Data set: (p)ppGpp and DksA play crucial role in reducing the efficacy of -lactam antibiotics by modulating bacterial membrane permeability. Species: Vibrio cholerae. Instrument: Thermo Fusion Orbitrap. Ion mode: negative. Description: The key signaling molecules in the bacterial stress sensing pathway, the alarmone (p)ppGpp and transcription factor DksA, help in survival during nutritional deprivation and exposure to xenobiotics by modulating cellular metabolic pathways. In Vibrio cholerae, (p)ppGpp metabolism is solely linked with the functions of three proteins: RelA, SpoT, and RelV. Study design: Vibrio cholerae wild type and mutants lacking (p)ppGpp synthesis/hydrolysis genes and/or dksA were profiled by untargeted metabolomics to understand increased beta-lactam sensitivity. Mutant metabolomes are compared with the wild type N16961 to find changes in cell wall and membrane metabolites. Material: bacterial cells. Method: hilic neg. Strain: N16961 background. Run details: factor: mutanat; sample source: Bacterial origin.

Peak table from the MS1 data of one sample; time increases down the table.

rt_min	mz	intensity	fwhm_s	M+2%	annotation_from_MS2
1.29	408.3122	6.6e5	5	-
1.29	662.4771	5.9e5	7	8	PE 30:0, C35H70NO8P [M-H]-
1.29	115.0399	4.9e5	7	-
1.29	121.0293	4.9e5	14	-
1.29	660.4613	4.2e5	7	-
1.29	450.3590	4.1e5	5	-
1.29	394.2965	2.6e5	5	-
1.29	297.1345	2.4e5	7	-	C15H21O6-
1.29	436.3433	2.1e5	5	-
1.29	362.2468	1.9e5	5	-
1.29	171.1026	1.7e5	7	-
1.29	435.2520	1.5e5	7	-
1.29	348.2757	1.3e5	5	-
1.29	242.1763	1.3e5	5	-
1.29	165.0556	1.3e5	7	-
1.29	409.2363	1.2e5	7	-
1.29	424.2471	1.2e5	5	-
1.29	357.1557	1.2e5	5	-
1.29	405.3124	1.2e5	5	-
1.29	658.4458	8.5e4	7	-
1.29	196.9948	7.3e4	5	-
1.29	145.0869	7.1e4	5	-
1.29	149.0606	6.5e4	9	-
1.29	159.1025	6.5e4	7	-
1.32	211.0105	2.1e5	7	-
1.32	229.0289	2.1e5	7	-	C8H9N2O4S-
1.32	384.2506	2.0e5	7	-	C19H34N3O5-
1.32	131.0712	1.3e5	7	-
1.32	128.0174	8.0e4	7	-
1.32	497.3346	6.6e4	7	-
1.35	487.3059	5.6e5	12	33
1.35	600.3901	2.3e5	9	24
1.35	398.2662	2.0e5	11	-	C20H36N3O5-
1.35	149.0276	1.8e5	12	4
1.35	271.1665	1.8e5	14	-
1.35	127.0399	9.7e4	11	-
1.35	117.0555	7.4e4	12	-
1.35	511.3503	6.7e4	12	-
1.38	374.2218	8.6e5	12	30
1.38	285.1821	2.0e5	14	-	C14H25N2O4-
1.38	514.3248	1.8e5	9	-
1.38	401.2408	1.8e5	11	-
1.38	87.0086	1.7e5	14	-
1.38	217.0031	1.3e5	16	-
1.38	418.1713	1.2e5	11	98
1.38	531.2554	9.5e4	11	96
1.38	78.9187	6.4e4	14	-
1.41	142.9751	3.2e5	21	8
1.41	127.0011	9.0e4	16	-
1.41	128.9594	6.8e4	26	-
1.44	147.0661	2.5e5	16	-	C6H11O4-
1.44	261.1377	2.1e5	16	34
1.50	197.8079	3.3e5	7	-
1.50	195.8108	2.7e5	7	-
1.50	199.8050	1.5e5	9	-
1.50	255.8222	1.4e5	7	-
1.50	257.8193	1.4e5	7	-
1.50	153.8685	1.1e5	7	-
1.50	125.0355	8.6e4	14	-
1.50	155.8655	6.2e4	9	-
1.53	160.8419	4.5e5	11	-
1.53	162.8390	4.0e5	11	31
1.53	332.6970	1.5e5	9	-
1.53	162.8422	1.4e5	11	-
1.53	258.7643	1.4e5	9	-
1.53	116.9284	1.2e5	19	-
1.53	334.6943	1.1e5	9	-
1.53	256.7672	1.0e5	9	-
1.53	229.0289	9.2e4	12	-
1.53	332.0592	8.6e4	11	37
1.53	260.7615	8.0e4	9	-
1.53	330.6998	7.3e4	7	-
1.56	134.8945	6.5e5	16	-
1.56	136.8915	2.1e5	16	-
1.56	92.9278	1.8e5	19	-
1.56	94.9249	1.2e5	18	-
1.56	220.9710	1.0e5	14	-
1.56	182.8345	1.0e5	12	-
1.56	184.8314	8.9e4	12	-
1.56	135.8946	7.3e4	9	-
1.56	293.0548	6.3e4	11	-
1.58	309.0842	7.9e4	27	-	C12H13N4O6-
1.61	108.9018	8.8e5	82	-
1.61	110.8988	6.1e5	80	-
1.61	112.8959	1.1e5	80	-
1.67	410.2218	2.6e5	21	-
1.67	412.2189	8.0e4	23	-
1.76	111.0198	1.2e6	20	-
2.06	165.0192	8.8e4	14	-
2.09	498.3251	6.3e4	44	-
2.12	452.2785	9.8e4	9	-	LPE 16:0, C21H44NO7P [M-H]-
2.12	409.9863	8.1e4	48	-
2.15	450.2629	1.1e5	12	-	LPE 16:1, C21H42NO7P [M-H]-
2.18	449.1739	1.7e5	14	33
2.21	837.5073	8.3e4	48	-
2.21	836.5089	6.5e4	46	-
2.24	123.9491	2.0e5	48	-
2.24	125.9462	1.9e5	48	-
2.24	301.9828	8.4e4	46	-
2.24	464.9866	7.3e4	48	-
2.24	696.6644	7.1e4	50	-
2.24	106.9226	7.1e4	46	-
2.24	354.9860	6.6e4	44	-
2.27	144.9698	1.8e5	46	-
2.27	694.6674	1.0e5	44	-
2.27	836.6752	9.8e4	48	-
2.27	498.9908	7.7e4	44	-
2.27	356.9831	7.5e4	44	-
2.27	127.9432	6.5e4	46	-
2.29	838.6723	8.8e4	48	-
2.29	695.9987	8.8e4	44	35
2.32	836.0095	1.3e5	48	-
2.32	462.9896	9.8e4	52	-
2.32	695.3331	9.5e4	46	-
2.35	134.0471	1.2e5	43	-	C5H4N5-
2.38	140.9757	5.6e5	44	-
2.38	142.9728	5.4e5	48	-
2.38	87.9724	2.5e5	52	-
2.38	193.9791	2.1e5	46	-
2.38	89.9695	1.8e5	46	-
2.38	197.9732	1.4e5	46	-
2.38	329.4829	1.1e5	39	-
2.38	328.4844	8.4e4	39	-
2.38	248.9795	6.5e4	43	-
2.38	693.3360	6.5e4	48	-
2.38	499.6564	6.4e4	43	-
2.41	838.0065	1.8e5	48	55
2.41	94.9903	1.4e5	43	-
2.41	303.9798	6.4e4	50	-
2.44	70.9459	5.3e5	52	-
2.44	72.9429	4.5e5	52	-
2.44	195.9761	2.9e5	44	-
2.44	80.9747	2.5e5	32	-
2.44	74.9400	9.2e4	48	-
2.44	694.0018	8.4e4	48	-
2.44	330.4815	8.1e4	39	-
2.44	839.3379	6.7e4	46	-
2.44	108.9196	6.2e4	44	-
2.47	82.9717	1.1e5	34	-
2.50	101.0242	2.2e5	11	-
2.50	73.0293	7.5e4	34	-
2.53	117.0192	7.2e5	28	-
2.53	129.0556	7.9e4	62	-
2.56	410.2218	3.7e5	7	32
2.56	449.1739	2.1e5	7	-
2.56	112.9854	1.3e5	30	-
2.59	116.0351	1.7e5	36	-	C4H6NO3-
2.59	102.0195	1.2e5	32	-	C3H4NO3-
2.62	75.0086	1.6e5	52	-
2.62	88.0038	9.2e4	32	-
2.65	122.0246	3.3e6	7	-
2.65	133.0505	1.3e6	7	-
2.65	145.0505	6.3e5	9	-	C6H9O4-
2.65	190.0179	1.0e5	7	-
2.65	144.0301	9.2e4	9	-
2.65	80.9650	9.1e4	7	-
2.65	115.0035	6.3e4	18	-
2.65	110.9756	6.2e4	7	-
2.68	89.0242	2.2e6	9	1
2.68	155.0097	1.9e6	7	1	C5H3N2O4-
2.68	111.0198	1.7e6	9	-
2.68	135.0311	1.4e6	11	-	C5H3N4O-
2.68	257.0435	8.5e5	12	34
2.68	189.0339	3.1e5	7	-	C6H9N2O3S-
2.68	329.1104	1.6e5	5	-
2.68	171.0078	1.5e5	11	-	C5H4ClN4O-
2.68	449.1739	1.2e5	9	-
2.68	325.1844	1.1e5	11	-
2.68	103.0399	8.1e4	9	-
2.68	473.2183	6.5e4	11	-
2.68	339.2001	6.5e4	7	-
2.71	279.0391	1.2e6	9	31
2.71	360.0718	3.6e5	12	31	C12H15ClN5O6-
2.71	227.1038	2.5e5	7	-
2.71	243.0624	1.5e5	9	-
2.71	325.0791	1.3e5	7	-
2.71	162.8422	1.0e5	14	-
2.71	164.8394	8.9e4	14	-
2.71	176.0022	6.1e4	7	-
2.74	302.0663	1.4e6	12	33
2.74	324.0951	3.5e5	12	-	C12H14N5O6-
2.74	253.2175	2.1e5	204	-	C16H29O2-
2.74	160.8419	1.8e5	25	-
2.74	162.8390	1.7e5	25	-
2.74	92.9278	1.7e5	20	-
2.74	231.0446	1.3e5	9	-	C8H11N2O4S-
2.74	182.8345	1.1e5	18	-
2.74	94.9249	1.1e5	20	-
2.74	184.8315	1.0e5	18	-
2.74	281.2488	6.9e4	185	-
2.74	282.8965	6.0e4	7	-
2.77	258.7643	1.4e5	16	-
2.77	334.6942	1.1e5	16	-
2.77	256.7672	1.0e5	16	-
2.77	260.7615	8.2e4	16	-
2.77	330.6998	7.9e4	18	-
2.80	316.7230	6.6e4	18	-
2.80	312.0951	6.4e4	11	-
2.80	482.5594	6.0e4	16	-
2.83	274.0935	2.6e6	7	1	C11H16NO7-
2.83	310.0701	4.1e5	7	36	C11H17ClNO7-
2.83	337.0891	1.6e5	7	-
2.83	326.1108	9.1e4	14	-
2.86	227.2017	2.3e5	178	-	C14H27O2-
2.86	202.0722	2.0e5	9	-
2.89	336.1585	9.9e4	7	-
2.92	218.1035	4.2e6	7	-
2.92	254.0802	7.4e5	7	33	C9H17NO5 [M+Cl]-
2.92	160.0614	6.2e5	7	-	C6H11NO4 [M-H]-
2.92	300.1818	4.8e5	7	-	C15H26NO5-
2.92	131.0348	1.5e5	14	-	C5H7O4-
2.92	281.0992	8.6e4	7	-
2.92	88.0402	8.5e4	7	-
2.92	231.1351	7.5e4	11	-
2.92	292.0362	6.2e4	7	-
2.95	152.9957	9.7e4	7	-	C3H6O5P-
2.95	188.0928	9.6e4	7	-
2.95	232.0827	8.7e4	7	-
2.95	193.0717	6.4e4	7	-
2.98	128.0352	2.9e6	7	-
2.98	146.0457	1.3e6	7	-
2.98	137.0355	7.2e5	7	-	C6H5N2O2-
2.98	177.0404	5.9e5	14	-	2-keto-3-deoxy-d-gluconic acid, C6H10O6 [M-H]-
2.98	229.1194	3.4e5	9	-	C10H17N2O4-
2.98	211.0013	1.4e5	7	-	C5H8O7P-
2.98	229.0831	1.1e5	7	-
2.98	201.9679	1.0e5	5	-
2.98	132.0301	1.0e5	7	-
2.98	327.0948	8.9e4	7	-
2.98	93.0456	8.4e4	7	-
2.98	199.0724	7.1e4	9	-
2.98	257.1508	6.6e4	7	-
2.98	74.0246	6.4e4	11	-
3.01	105.0192	4.8e5	11	-	C3H5O4-
3.01	283.0686	3.4e5	7	-
3.01	187.0975	3.0e5	9	-
3.01	200.0564	2.6e5	11	-	C8H10NO5-
3.01	149.0454	2.3e5	9	-	C5H9O5-
3.01	135.0297	2.0e5	11	-
3.01	217.1194	1.9e5	9	-	C9H17N2O4-
3.01	171.0662	1.2e5	11	-	C8H11O4-
3.01	258.1461	6.7e4	9	-
3.04	134.8945	4.5e5	41	-
3.04	187.0724	4.2e5	7	-	C7H11N2O4-
3.04	136.8915	1.4e5	48	-
3.04	215.1038	7.5e4	7	-	C9H15N2O4-
3.06	110.0358	6.6e5	23	-
3.06	255.2331	6.2e5	190	-	C16H31O2-
3.06	283.2644	2.8e5	192	-
3.06	127.0399	2.0e5	9	-
3.06	171.0298	1.6e5	9	-
3.06	173.0567	9.5e4	9	-
3.06	96.9696	7.6e4	16	-
3.09	115.0763	8.8e4	172	-	C6H11O2-
3.09	101.0606	7.2e4	170	-
3.09	135.9208	6.4e4	57	-
3.12	293.0660	1.5e5	16	30
3.12	332.6970	1.5e5	51	-
3.12	411.1079	7.8e4	12	38
3.12	119.9468	6.9e4	50	-
3.12	408.6269	6.2e4	32	-
3.15	267.0737	8.1e5	39	1
3.15	303.0503	3.9e5	20	32
3.15	449.1739	3.2e5	9	33
3.15	92.9278	1.8e5	35	-
3.15	116.9284	1.4e5	53	-
3.15	94.9249	1.1e5	50	-
3.15	311.1688	8.4e4	142	-
3.18	473.2182	3.6e5	9	-
3.18	410.2218	2.7e5	9	29
3.18	434.2662	2.4e5	9	-
3.18	374.2451	2.1e5	9	-
3.18	420.2507	6.9e4	9	-
3.18	406.6296	6.3e4	30	-
3.18	437.2408	6.1e4	9	-
3.33	215.0674	7.7e5	16	1	C8H11N2O5-
3.33	144.1110	6.6e4	201	-
3.36	218.1034	1.1e6	7	-
3.36	254.0802	1.9e5	7	-	C9H17NO5 [M+Cl]-
3.36	200.0564	6.9e4	16	-
3.36	256.0773	6.7e4	7	-
3.39	160.0614	1.5e5	7	-	C6H10NO4-
3.42	143.1076	7.1e5	202	-	C8H15O2-
3.42	121.0293	8.5e4	264	-
3.42	257.8193	6.2e4	44	-
3.45	118.9306	6.8e4	48	-
3.60	133.0154	7.8e4	12	-
3.60	173.0818	7.0e4	12	-
3.63	187.0975	8.5e4	18	-	C9H15O4-
3.63	297.9074	6.6e4	28	-
3.66	128.9594	7.0e4	51	-
3.72	150.0420	1.5e6	30	-	guanine, C5H5N5O [M-H]-
3.72	138.0195	4.4e5	202	-
3.72	333.8841	7.5e4	30	-
3.77	186.0188	1.5e5	28	33
3.77	269.0548	1.1e5	23	35	C8H14ClN2O6-
3.80	133.0154	9.1e4	16	-
3.80	335.8813	7.9e4	28	-
3.86	300.1818	9.8e4	14	-
4.01	137.0355	1.2e5	11	-	C6H5N2O2-
4.07	190.9519	1.9e5	34	-
4.10	117.0192	1.6e7	23	1
4.10	73.0293	1.6e6	23	-
4.10	273.0020	8.2e5	21	7
4.10	99.0086	4.0e5	23	-
4.10	257.0280	2.0e5	25	-
4.10	346.9345	1.0e5	23	46
4.10	310.9579	8.2e4	21	-
4.13	174.9779	8.4e4	34	-
4.13	192.9488	6.8e4	32	-
4.16	228.9079	8.0e4	37	-
4.22	146.0457	1.5e5	11	-
4.39	229.1195	7.3e4	11	-	C10H17N2O4-
4.42	243.0624	6.6e4	35	-
4.45	105.0192	1.1e5	30	-	C3H5O4-
4.51	128.0352	6.7e5	11	-
4.60	164.0716	4.1e5	37	-	C9H11NO2 [M-H]-
4.63	318.0612	1.6e5	36	-
4.66	215.0328	5.0e5	37	34
4.66	256.0595	4.9e5	34	33
4.69	283.0686	6.7e4	11	-
4.75	130.0872	1.1e6	36	1
4.81	117.0192	9.5e6	16	-
4.81	73.0293	9.0e5	14	-
4.81	273.0020	3.4e5	12	6
4.81	99.0086	2.4e5	16	-
4.81	257.0280	9.8e4	14	-
4.93	477.1728	6.5e4	30	-
4.96	282.0846	8.2e5	32	1
5.05	200.0564	6.4e4	21	-
5.20	245.0433	1.5e6	11	1	C6H14O8P-
5.20	215.0674	7.4e5	11	1	C8H11N2O5-
5.20	145.0141	3.9e5	21	-	C5H5O5-
5.20	101.0242	1.8e5	32	-	C4H5O3-
5.23	257.8193	6.8e4	27	-
5.25	179.0560	7.4e5	21	1
5.25	148.0436	1.3e5	21	42
5.25	332.6970	1.1e5	25	-
5.28	160.8419	5.4e5	16	-
5.28	162.8390	5.4e5	16	-
5.28	108.9018	5.4e5	23	-
5.28	217.0485	4.1e5	11	36
5.28	237.0617	3.7e5	9	-	C8H13O8-
5.28	110.8989	3.7e5	23	-
5.28	162.8421	3.2e5	7	-
5.28	164.8393	2.9e5	7	-
5.28	244.0828	2.5e5	11	-	C10H14NO6-
5.28	92.9278	2.2e5	14	-
5.28	220.9710	1.7e5	11	38
5.28	164.8360	1.6e5	16	-
5.28	94.9249	1.4e5	14	-
5.28	146.0457	1.2e5	7	-
5.28	258.7643	1.1e5	25	-
5.28	166.8348	1.0e5	9	-
5.28	344.1829	9.2e4	9	-
5.28	334.6942	7.9e4	25	-
5.28	247.0405	7.6e4	12	-
5.28	164.8378	7.5e4	7	-
5.28	166.8364	7.3e4	7	-
5.28	128.0352	7.2e4	23	-
5.28	256.7672	7.2e4	25	-
5.28	184.8315	7.2e4	14	-
5.28	182.8345	7.1e4	12	-
5.28	128.8920	7.0e4	7	-
5.28	130.8890	6.8e4	7	-
5.28	161.8422	6.5e4	7	-
5.28	181.0717	6.2e4	14	-	C6H13O6-
5.28	112.8958	6.0e4	14	-
5.31	195.8108	2.1e5	43	-
5.31	255.8222	7.8e4	21	-
5.31	153.8685	6.2e4	98	-
5.34	197.8079	3.0e5	41	44
5.49	215.0328	2.9e5	23	30
5.52	116.0715	1.0e6	16	-	C5H10NO2-
5.58	180.0666	2.2e5	16	-
5.64	245.0433	3.5e5	12	-	C6H14O8P-
5.64	114.0559	2.5e5	14	-
5.67	115.0035	7.4e5	9	1
5.67	71.0137	6.6e4	9	-
5.70	142.9751	3.6e5	64	8
5.70	127.0011	1.1e5	62	-
5.73	217.0031	2.5e5	48	2
5.79	132.9463	8.4e4	44	-
5.82	145.0141	1.1e5	9	-	C5H5O5-
5.85	117.0192	4.2e6	28	-	C4H5O4-
5.85	73.0293	3.9e5	30	-
5.85	99.0086	1.1e5	9	-
5.88	115.0035	7.2e5	9	1
5.90	257.0781	3.1e5	9	-	C10H13N2O6-
5.93	147.0297	1.0e6	11	1	C5H7O5-
5.93	403.5558	7.9e5	9	-
5.93	174.0407	3.7e5	14	1
5.93	129.0192	2.7e5	11	-
5.93	159.0774	1.0e5	9	-	C6H11N2O3-
5.93	808.1191	6.7e4	9	-	Acetyl-CoA, C23H38N7O17P3S [M-H]-
5.96	382.5505	6.9e5	9	-
5.96	383.0523	1.5e5	9	-
5.96	259.1301	1.4e5	11	-
5.96	89.0242	1.1e5	120	-
5.96	766.1084	7.4e4	9	-	C21H35N7O16P3S-
